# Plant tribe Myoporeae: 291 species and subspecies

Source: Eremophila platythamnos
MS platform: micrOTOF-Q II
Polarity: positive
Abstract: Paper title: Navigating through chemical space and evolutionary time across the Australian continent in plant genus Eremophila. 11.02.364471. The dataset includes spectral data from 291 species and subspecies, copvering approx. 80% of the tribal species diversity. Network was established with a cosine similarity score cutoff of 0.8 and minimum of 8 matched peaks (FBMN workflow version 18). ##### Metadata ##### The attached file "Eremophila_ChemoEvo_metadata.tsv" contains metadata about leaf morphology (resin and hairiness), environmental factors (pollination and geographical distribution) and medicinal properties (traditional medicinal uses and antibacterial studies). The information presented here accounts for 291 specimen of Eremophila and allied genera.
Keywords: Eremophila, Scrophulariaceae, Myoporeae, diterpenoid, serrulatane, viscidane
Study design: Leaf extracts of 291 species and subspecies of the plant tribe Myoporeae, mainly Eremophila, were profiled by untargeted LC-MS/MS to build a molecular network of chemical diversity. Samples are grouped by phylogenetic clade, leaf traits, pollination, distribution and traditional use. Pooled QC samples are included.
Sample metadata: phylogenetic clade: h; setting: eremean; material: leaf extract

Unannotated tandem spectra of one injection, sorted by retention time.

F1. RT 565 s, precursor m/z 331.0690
• 79.0548  17
• 79.0848  18
• 91.0538  30
• 105.0688  23
• 107.0884  18
• 109.0997  34
• 119.1064  17
• 121.0271  47
• 131.0457  16
• 131.0900  32
• 147.0766  19
• 157.1029  17
• 168.0043  18
• 177.0539  19
• 183.0296  93
• 183.0856  19
• 197.0460  93
• 199.1384  22
• 270.0508  23
• 287.0909  19
• 315.0481  78
• 316.0558  100

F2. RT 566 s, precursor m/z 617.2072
• 169.1237  9
• 287.0540  100
• 288.0604  16

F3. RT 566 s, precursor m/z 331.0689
• 69.0685  10
• 81.0712  12
• 97.0646  16
• 117.0695  12
• 119.0865  11
• 121.0266  22
• 121.0967  10
• 131.0869  10
• 133.1027  12
• 143.0838  18
• 145.1012  18
• 177.0550  25
• 183.0247  24
• 187.1513  12
• 195.1243  12
• 197.0436  49
• 199.1436  10
• 270.0521  33
• 287.0508  12
• 315.0528  100
• 316.0589  56
• 317.0539  12

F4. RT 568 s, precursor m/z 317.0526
• 79.0550  5
• 81.0675  6
• 93.0682  9
• 105.0692  8
• 117.0687  7
• 133.1010  9
• 143.0835  5
• 145.1002  7
• 161.0992  5
• 171.1115  5
• 185.1340  5
• 302.0415  100
• 303.0404  14
• 303.0783  7

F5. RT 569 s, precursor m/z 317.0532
• 302.0416  100
• 303.0424  14

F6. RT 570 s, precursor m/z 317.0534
• 302.0416  100
• 303.0468  15

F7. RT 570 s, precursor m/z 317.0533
• 302.0413  100
• 303.0463  16

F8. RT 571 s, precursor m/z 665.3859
• 125.0910  5
• 127.1101  7
• 131.0886  7
• 157.0968  8
• 159.1175  7
• 185.1322  12
• 195.1300  8
• 239.1759  8
• 241.1956  8
• 251.1804  17
• 269.1879  47
• 270.1966  15
• 285.1756  9
• 287.1985  99
• 288.2000  17
• 297.1870  15
• 298.1863  6
• 315.1933  100
• 316.2001  22
• 317.2401  6
• 333.2099  41
• 334.2127  14

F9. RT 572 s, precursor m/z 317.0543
• 302.0425  100
• 303.0459  17

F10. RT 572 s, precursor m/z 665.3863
• 125.0964  9
• 127.1094  7
• 145.1033  9
• 159.1121  13
• 173.1293  6
• 183.1158  8
• 185.1355  7
• 241.1956  9
• 251.1781  26
• 269.1889  52
• 270.1996  13
• 287.2006  98
• 288.2008  26
• 288.2667  7
• 297.1852  35
• 297.2492  9
• 298.1896  6
• 315.1949  100
• 316.1963  22
• 333.2054  58
• 334.2069  11
• 334.2650  6

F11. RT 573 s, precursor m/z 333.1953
• 69.0339  41
• 81.0694  43
• 91.0548  44
• 93.0695  25
• 95.0839  25
• 97.0647  29
• 105.0686  32
• 107.0848  26
• 117.0679  46
• 121.0284  28
• 125.0968  39
• 129.0722  31
• 131.0844  81
• 143.0853  54
• 145.1008  50
• 157.1001  27
• 159.1161  39
• 183.1170  35
• 185.1315  100
• 195.1161  30
• 197.0453  38
• 251.1802  24

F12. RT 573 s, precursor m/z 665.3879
• 125.0996  6
• 145.0985  10
• 147.1232  9
• 159.1168  6
• 185.1335  7
• 195.1169  7
• 201.1275  6
• 241.1277  6
• 241.1938  11
• 251.1793  24
• 252.1797  6
• 259.1976  9
• 269.1916  45
• 270.1927  11
• 287.2009  100
• 288.2015  28
• 297.1862  29
• 315.1942  85
• 316.2009  24
• 317.2038  7
• 333.2066  45
• 334.2020  10

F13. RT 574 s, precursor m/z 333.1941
• 69.0316  41
• 81.0696  38
• 91.0543  49
• 95.0872  28
• 97.0643  34
• 105.0722  27
• 107.0852  35
• 109.0992  43
• 117.0706  46
• 121.0269  32
• 125.0952  73
• 129.0704  48
• 131.0866  100
• 143.0858  52
• 145.1019  38
• 155.0845  26
• 157.1009  46
• 159.1190  38
• 183.1148  32
• 185.1300  93
• 195.1156  44
• 197.0424  30

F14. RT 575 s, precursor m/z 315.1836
• 69.0332  6
• 69.0692  6
• 81.0688  12
• 91.0547  9
• 93.0684  10
• 97.0636  5
• 105.0713  8
• 107.0844  8
• 117.0681  5
• 129.0699  6
• 131.0917  5
• 143.0858  11
• 145.1016  10
• 149.0629  5
• 157.1015  6
• 169.1032  6
• 173.1327  6
• 185.1337  10
• 195.1160  5
• 297.1874  10
• 302.0413  100
• 303.0432  9

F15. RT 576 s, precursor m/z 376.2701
• 86.0609  31
• 109.0985  24
• 117.0728  24
• 125.0839  23
• 135.0476  24
• 199.1506  26
• 269.2270  29
• 318.2494  100
• 319.2463  46

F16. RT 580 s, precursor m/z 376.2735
• 161.1331  17
• 171.1318  17
• 232.2083  36
• 318.2386  100
• 319.2459  41
• 360.2539  19

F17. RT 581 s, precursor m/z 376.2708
• 70.0698  31
• 87.0407  29
• 109.0956  35
• 198.8539  40
• 232.2105  63
• 318.2413  100
• 319.2383  52

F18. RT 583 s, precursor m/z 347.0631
• 83.0492  7
• 95.0855  6
• 107.0422  6
• 109.0640  7
• 117.0683  6
• 145.0996  6
• 183.1149  6
• 290.2461  7
• 317.0392  7
• 329.1895  7
• 332.0522  100
• 333.0638  10

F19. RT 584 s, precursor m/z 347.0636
• 183.1100  5
• 317.0364  5
• 332.0533  100
• 333.0551  23

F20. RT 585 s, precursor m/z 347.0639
• 332.0516  100
• 333.0554  16

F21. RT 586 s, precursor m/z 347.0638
• 317.0262  5
• 332.0515  100
• 333.0518  13

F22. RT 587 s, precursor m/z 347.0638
• 332.0530  100
• 333.0569  13

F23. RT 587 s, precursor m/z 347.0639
• 332.0525  100
• 333.0543  18

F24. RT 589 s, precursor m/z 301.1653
• 91.0511  6
• 93.0693  5
• 117.0695  9
• 131.0864  10
• 135.1146  6
• 138.0889  5
• 143.0830  7
• 168.0003  8
• 171.1383  5
• 181.0991  6
• 286.0460  100
• 287.0515  13

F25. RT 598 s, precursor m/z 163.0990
• 77.0388  12
• 107.0495  100
• 108.0502  12

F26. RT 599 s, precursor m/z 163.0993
• 77.0362  12
• 79.0545  5
• 107.0491  100
• 108.0541  11

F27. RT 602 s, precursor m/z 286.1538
• 107.0477  8
• 145.0662  4
• 149.0992  6
• 167.0705  100
• 168.0724  11
• 177.0906  21
• 209.1195  8

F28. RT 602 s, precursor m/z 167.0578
• 64.0295  8
• 65.0398  6
• 66.0462  6
• 77.0371  24
• 78.0462  100
• 79.0493  13
• 82.0420  5
• 83.0612  5
• 94.0406  19
• 95.0472  9
• 105.0341  8
• 106.0410  35
• 106.0667  7
• 107.0444  9
• 109.0272  10
• 121.0323  5
• 122.0337  41
• 123.0440  91
• 124.0487  23
• 134.0339  5
• 151.0372  20
• 152.0459  18

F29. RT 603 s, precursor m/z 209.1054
• 77.0349  7
• 78.0451  5
• 79.0542  5
• 91.0555  9
• 106.0399  4
• 106.0720  6
• 107.0488  46
• 116.0632  4
• 117.0698  27
• 123.0434  13
• 124.0548  4
• 134.0746  8
• 140.0487  9
• 145.0653  17
• 149.0963  17
• 152.0465  7
• 167.0702  100
• 168.0745  16
• 177.0919  11

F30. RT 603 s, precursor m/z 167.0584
• 65.0398  7
• 66.0472  13
• 77.0385  22
• 78.0464  89
• 79.0527  9
• 81.0381  7
• 94.0432  15
• 95.0464  10
• 105.0322  7
• 106.0408  31
• 107.0489  5
• 109.0277  9
• 120.0215  9
• 122.0372  34
• 123.0441  100
• 124.0502  20
• 133.0248  4
• 135.0431  4
• 150.0294  5
• 151.0369  26
• 152.0417  9

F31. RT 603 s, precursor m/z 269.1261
• 107.0489  10
• 117.0693  5
• 149.0941  4
• 167.0699  100
• 168.0721  11
• 177.0919  9

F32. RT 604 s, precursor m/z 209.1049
• 91.0546  14
• 106.0399  6
• 107.0494  22
• 115.0564  5
• 117.0705  21
• 123.0431  16
• 134.0705  6
• 140.0506  8
• 145.0645  6
• 149.0948  20
• 167.0696  100
• 168.0740  9
• 177.0916  9

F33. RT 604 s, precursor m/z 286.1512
• 107.0488  10
• 149.0948  5
• 167.0697  100
• 168.0739  12
• 177.0908  25
• 209.1162  7

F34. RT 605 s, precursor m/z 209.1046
• 78.0463  8
• 79.0530  6
• 91.0542  11
• 106.0428  5
• 107.0474  39
• 115.0540  9
• 116.0606  4
• 117.0696  22
• 123.0443  11
• 134.0704  9
• 140.0481  6
• 145.0624  9
• 149.0974  20
• 152.0438  4
• 167.0689  100
• 168.0745  12
• 177.0885  14

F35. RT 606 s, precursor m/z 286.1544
• 107.0492  7
• 117.0707  5
• 149.0966  4
• 167.0698  100
• 168.0742  11
• 177.0908  23
• 209.1184  8

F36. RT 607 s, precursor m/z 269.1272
• 107.0494  12
• 117.0701  5
• 145.0638  6
• 149.0948  5
• 167.0707  100
• 168.0739  12
• 177.0937  11

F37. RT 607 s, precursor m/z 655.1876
• 85.0374  4
• 111.1156  5
• 177.0550  100
• 178.0625  9
• 285.1912  5
• 317.0972  17
• 321.0930  13
• 339.1036  11
• 340.1157  6
• 474.2709  5

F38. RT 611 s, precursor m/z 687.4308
• 128.1237  4
• 147.0989  5
• 175.1536  5
• 185.1410  6
• 199.1699  4
• 249.1275  4
• 253.2091  11
• 254.1997  4
• 261.2214  8
• 271.2076  29
• 272.2080  13
• 289.2173  31
• 290.2169  12
• 299.1969  35
• 300.2133  5
• 301.2128  6
• 317.2108  100
• 318.2222  18
• 319.2087  4
• 335.2223  27
• 336.2286  8

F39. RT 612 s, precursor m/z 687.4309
• 83.0845  8
• 127.1089  7
• 131.0839  7
• 145.1042  6
• 173.1282  6
• 243.1393  7
• 243.2067  5
• 253.1970  18
• 271.2028  51
• 272.2021  8
• 281.1976  7
• 287.2030  5
• 289.2195  43
• 290.2184  13
• 299.2006  30
• 300.2012  7
• 317.2073  100
• 318.2104  27
• 319.2220  7
• 335.2193  49
• 336.2242  9
• 353.2243  9

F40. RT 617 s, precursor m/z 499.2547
• 95.0919  7
• 119.0521  11
• 127.1102  11
• 131.0826  16
• 143.0849  6
• 145.1010  4
• 147.0432  100
• 148.0469  15
• 183.1100  5
• 185.1294  5
• 197.1707  6
• 217.1098  5
• 243.2219  5
• 253.1938  7
• 271.2010  5
• 289.2744  5
• 299.1982  26
• 300.1911  5
• 317.2221  7
• 481.2612  17
• 482.2631  10

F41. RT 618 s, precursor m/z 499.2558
• 95.0869  5
• 109.0976  5
• 119.0506  6
• 127.1095  6
• 131.0868  5
• 147.0452  100
• 148.0507  10
• 271.2014  10
• 299.1992  17
• 300.2044  5
• 481.2626  9

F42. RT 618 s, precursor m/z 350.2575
• 69.0765  38
• 81.0699  100
• 90.0535  35
• 91.0511  54
• 93.0702  41
• 95.0878  45
• 105.0723  36
• 109.1017  35
• 117.0693  49
• 119.0819  76
• 121.0952  42
• 131.0484  34
• 131.0870  39
• 145.0593  32
• 145.0976  49
• 147.0800  44
• 155.0877  47
• 161.0942  32
• 173.0903  40
• 229.1366  38
• 245.1808  35
• 297.2070  34

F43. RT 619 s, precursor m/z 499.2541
• 91.0533  5
• 119.0477  5
• 131.0865  6
• 147.0449  100
• 148.0498  17
• 149.0476  4
• 165.0502  4
• 271.2013  7
• 299.2000  20
• 300.1834  5
• 300.2213  4
• 481.2597  11
• 482.2584  4

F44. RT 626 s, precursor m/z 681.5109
• 135.1082  5
• 149.1373  5
• 189.1648  5
• 211.1694  5
• 269.2567  5
• 287.2302  12
• 288.2469  4
• 305.2478  59
• 306.2530  9
• 323.2567  100
• 324.2670  17
• 341.2566  4

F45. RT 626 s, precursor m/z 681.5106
• 109.0993  8
• 121.1006  5
• 149.1315  7
• 163.1377  5
• 189.1660  5
• 203.1394  5
• 221.1589  7
• 269.2280  5
• 271.2065  5
• 287.2418  13
• 288.2539  7
• 288.2993  5
• 305.2479  99
• 306.2576  30
• 323.2592  100
• 324.2625  17
• 666.4118  5

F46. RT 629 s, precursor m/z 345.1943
• 69.0683  44
• 81.0689  37
• 93.0693  21
• 95.0852  34
• 105.0703  21
• 109.0997  48
• 117.0693  34
• 129.0688  37
• 131.0845  37
• 143.0839  32
• 149.0591  27
• 161.0590  28
• 173.0569  26
• 183.1171  100
• 215.1064  23
• 217.1209  25
• 229.1213  73
• 239.1813  59
• 267.1728  22
• 271.1331  24
• 285.1866  28
• 295.1735  26

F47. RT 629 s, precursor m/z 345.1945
• 67.0536  37
• 69.0686  58
• 81.0702  49
• 95.0855  48
• 105.0702  36
• 109.1003  78
• 117.0688  65
• 129.0694  61
• 131.0847  50
• 135.0473  35
• 143.0850  39
• 145.0995  41
• 149.0580  41
• 183.1176  100
• 185.1292  39
• 211.1098  79
• 217.1190  46
• 229.1230  80
• 239.1784  83
• 267.1739  44
• 285.1812  50
• 295.1709  37

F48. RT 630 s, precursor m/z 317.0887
• 147.0437  8
• 182.0208  11
• 197.0447  100
• 198.0471  10

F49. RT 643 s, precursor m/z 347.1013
• 145.0275  4
• 177.0535  15
• 182.0199  13
• 197.0430  100
• 198.0464  11

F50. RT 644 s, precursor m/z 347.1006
• 145.0280  5
• 177.0555  12
• 182.0231  5
• 197.0441  100
• 198.0480  11

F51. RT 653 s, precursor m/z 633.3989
• 81.0804  10
• 95.0944  8
• 109.1011  100
• 127.1113  11
• 145.1038  21
• 177.0905  9
• 178.0871  8
• 201.2007  9
• 243.2196  10
• 253.2219  15
• 271.2059  14
• 289.2074  11
• 299.2032  45
• 299.2477  10
• 317.2037  19
• 467.2964  21
• 468.2897  8
• 524.3120  31
• 525.3181  15
• 550.3723  10
• 574.8625  8
• 615.4213  8

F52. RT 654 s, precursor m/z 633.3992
• 65.0381  8
• 67.0525  8
• 109.0994  100
• 131.0821  11
• 161.0893  10
• 185.1302  10
• 203.1417  12
• 243.2206  9
• 244.1681  9
• 254.2216  10
• 271.2088  25
• 272.2023  13
• 281.1903  11
• 299.1990  39
• 300.1986  16
• 317.2067  21
• 467.2758  14
• 467.3666  9
• 524.3115  26
• 524.6196  9
• 525.3156  11
• 615.3934  12

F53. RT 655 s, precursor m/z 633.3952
• 109.0997  100
• 127.1099  12
• 131.0942  7
• 135.1212  7
• 137.0962  6
• 175.1433  6
• 187.1417  9
• 213.1532  8
• 243.2043  9
• 261.2711  7
• 271.2083  19
• 272.2126  7
• 273.1667  6
• 299.1959  39
• 300.2071  7
• 317.2058  16
• 445.1599  7
• 467.2757  18
• 468.2716  11
• 524.3062  25
• 525.3259  13
• 616.4357  7

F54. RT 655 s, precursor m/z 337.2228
• 81.0687  18
• 85.0661  6
• 93.0691  16
• 95.0850  6
• 99.0419  13
• 107.0852  17
• 109.0635  7
• 109.1013  13
• 111.0795  5
• 119.0844  6
• 121.1018  13
• 123.1164  15
• 133.1024  13
• 135.1104  6
• 137.0940  6
• 149.0964  5
• 149.1328  5
• 151.1120  100
• 152.1145  9
• 163.1503  6
• 179.1082  20
• 241.1951  5

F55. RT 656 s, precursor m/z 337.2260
• 81.0686  20
• 93.0717  19
• 95.0858  16
• 99.0443  7
• 105.0679  9
• 107.0852  27
• 109.0623  13
• 109.1012  22
• 119.0843  10
• 123.0765  7
• 123.1163  19
• 127.0732  6
• 133.1006  27
• 147.1192  12
• 149.0986  7
• 149.1317  7
• 151.1115  100
• 152.1139  13
• 161.1405  9
• 163.1422  7
• 173.1295  10
• 179.1074  25

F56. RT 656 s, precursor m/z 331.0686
• 69.0701  11
• 83.0838  14
• 95.0848  21
• 109.1000  21
• 131.0839  13
• 133.0996  10
• 161.0932  10
• 164.1075  11
• 177.0829  10
• 177.1407  11
• 183.1118  9
• 185.0610  9
• 242.0521  24
• 270.0536  80
• 271.0604  10
• 286.0407  10
• 287.0843  16
• 298.0495  90
• 299.0561  23
• 316.0531  100
• 317.0522  17
• 318.0605  12

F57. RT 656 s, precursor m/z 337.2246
• 79.0486  5
• 81.0693  22
• 85.0650  11
• 93.0693  13
• 95.0866  14
• 99.0465  9
• 107.0852  18
• 109.0615  13
• 109.1023  17
• 121.1009  6
• 123.0814  5
• 123.1172  21
• 127.0767  7
• 133.1006  29
• 135.1114  5
• 147.1133  7
• 151.1124  100
• 152.1150  8
• 173.1292  6
• 179.1068  26
• 180.1041  5
• 219.1689  5

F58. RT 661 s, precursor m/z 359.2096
• 69.0685  14
• 81.0695  14
• 93.0700  24
• 95.0856  14
• 107.0846  22
• 109.1005  33
• 117.0693  13
• 121.0983  14
• 131.0853  19
• 143.0846  20
• 145.0983  25
• 155.0847  31
• 157.1003  33
• 183.1158  23
• 185.1343  18
• 187.0751  16
• 197.1303  100
• 198.1351  18
• 225.1258  42
• 243.1374  70
• 253.1927  40
• 281.1885  35

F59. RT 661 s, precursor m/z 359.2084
• 69.0701  25
• 81.0699  27
• 93.0690  28
• 95.0845  26
• 105.0692  18
• 107.0855  20
• 109.1018  33
• 131.0841  22
• 143.0836  27
• 145.0995  27
• 157.1008  47
• 175.0755  16
• 183.1159  23
• 197.1310  100
• 198.1363  18
• 211.1466  16
• 225.1295  45
• 243.1346  95
• 244.1404  18
• 253.1952  58
• 281.1922  37
• 299.2097  16

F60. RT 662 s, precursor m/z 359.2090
• 69.0699  27
• 81.0693  18
• 93.0689  31
• 95.0867  19
• 107.0835  25
• 109.1009  35
• 119.0847  20
• 143.0846  19
• 145.1023  26
• 155.0839  24
• 157.1012  34
• 169.1010  22
• 183.1189  21
• 185.1291  19
• 187.0741  28
• 197.1329  100
• 198.1385  18
• 225.1276  55
• 243.1388  99
• 253.1945  51
• 281.1871  34
• 299.2005  22

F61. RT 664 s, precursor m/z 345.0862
• 109.1034  11
• 117.0694  13
• 145.0291  9
• 145.0952  9
• 149.0568  9
• 174.0629  8
• 177.0548  16
• 183.1147  10
• 188.0748  8
• 197.0446  100
• 267.1611  9
• 269.2272  9
• 284.0645  23
• 302.0930  9
• 312.0600  93
• 313.0642  18
• 313.2257  10
• 315.0583  9
• 330.0722  57
• 330.1315  24
• 331.0733  9
• 332.0723  10

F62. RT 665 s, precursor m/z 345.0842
• 109.0993  7
• 131.0844  7
• 143.0839  9
• 149.0593  7
• 173.0775  6
• 183.1124  11
• 197.0422  46
• 211.1158  7
• 217.1175  5
• 229.1204  6
• 239.1777  6
• 256.9678  5
• 284.0665  43
• 285.0712  6
• 285.1843  6
• 300.0823  7
• 312.0604  89
• 313.0669  20
• 327.2014  9
• 329.0620  8
• 330.0724  100
• 331.0804  25

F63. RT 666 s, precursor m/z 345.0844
• 183.1140  6
• 197.0452  14
• 284.0679  33
• 285.0745  5
• 301.0657  5
• 312.0630  75
• 313.0643  19
• 330.0722  100
• 331.0763  14
